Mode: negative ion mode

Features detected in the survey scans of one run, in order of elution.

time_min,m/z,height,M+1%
9.97,102.962,1.6e1,-
9.97,160.933,6.2e0,-
9.98,310.775,2.5e1,-
9.98,296.792,2.0e1,-
9.98,206.871,1.3e1,-
10.00,359.714,1.5e1,-
10.00,316.854,1.2e1,-
10.02,142.888,2.7e1,-
10.02,163.885,2.0e1,-
10.02,166.882,1.3e1,-
10.03,308.768,3.2e1,-
10.03,137.006,1.8e1,-
10.03,299.784,1.6e1,-
10.03,114.929,5.1e0,-
10.05,429.790,3.2e1,-
10.05,102.931,2.8e1,-
10.05,174.859,2.7e1,-
10.05,100.931,2.5e1,-
10.05,218.825,2.2e1,-
10.05,457.774,2.1e1,-
10.07,240.857,4.0e1,-
10.07,340.847,2.7e1,-
10.07,182.931,9.5e0,-
10.07,672.575,8.1e0,-
10.07,192.917,7.6e0,-
10.08,304.778,4.1e1,-
10.08,344.844,3.0e1,-
10.08,632.626,1.2e1,-
10.08,104.929,1.2e1,-
10.08,201.886,1.2e1,-
10.08,123.962,7.1e0,-
10.10,262.814,2.8e1,-
10.10,243.849,2.8e1,-
10.10,323.745,9.1e0,-
10.10,411.749,7.1e0,-
10.12,308.776,3.5e1,-
10.12,206.867,1.3e1,-
10.12,430.801,9.1e0,-
10.14,270.857,3.5e1,-
10.14,418.778,2.2e1,-
10.14,259.817,2.0e1,-
10.14,158.934,1.3e1,-
10.15,143.893,3.1e1,-
10.15,184.887,2.0e1,-
10.15,544.714,6.2e0,-
10.17,458.780,1.3e1,-
10.17,781.484,6.1e0,-
10.19,429.786,2.9e1,-
10.20,102.934,2.7e1,-
10.20,342.847,2.5e1,-
10.20,484.738,1.1e1,-
10.20,138.884,9.6e0,-
10.22,302.775,3.6e1,-
10.22,180.937,1.3e1,-
10.22,189.879,1.3e1,-
10.22,317.743,1.1e1,-
10.24,696.566,9.1e0,-
10.25,246.847,2.2e1,-
10.25,118.922,1.2e1,-
10.27,418.784,2.7e1,-
10.27,136.889,9.1e0,-
10.27,176.893,8.5e0,-
10.29,244.851,2.5e1,-
10.29,256.818,1.9e1,-
10.29,166.885,1.7e1,-
10.29,104.926,1.3e1,-
10.31,261.813,1.6e1,-
10.31,245.856,1.2e1,-
10.31,463.731,6.6e0,-
10.32,202.888,4.0e1,-
10.32,102.930,2.2e1,-
10.32,117.922,1.9e1,-
10.32,452.664,9.5e0,-
10.34,264.811,1.6e1,-
10.34,246.931,9.1e0,-
10.34,555.617,8.1e0,-
10.34,379.692,7.5e0,-
10.34,749.491,7.1e0,-
10.34,198.894,6.1e0,-
10.36,344.846,3.1e1,-
10.36,249.142,1.7e1,-
10.36,201.885,1.1e1,-
10.36,136.885,1.0e1,-
10.37,342.842,2.5e1,-
10.37,364.723,2.4e1,-
10.37,628.654,1.3e1,-
10.37,316.740,1.3e1,-
10.39,305.781,2.3e1,-
10.39,301.779,2.2e1,-
10.39,187.883,1.7e1,-
10.39,316.856,1.5e1,-
10.39,245.805,1.1e1,-
10.39,296.862,9.3e0,-
10.41,306.775,3.3e1,-
10.41,140.894,2.7e1,-
10.41,308.776,2.6e1,-
10.41,259.809,2.1e1,-
10.41,310.776,1.9e1,-
10.41,300.779,1.7e1,-
10.41,216.816,1.5e1,-
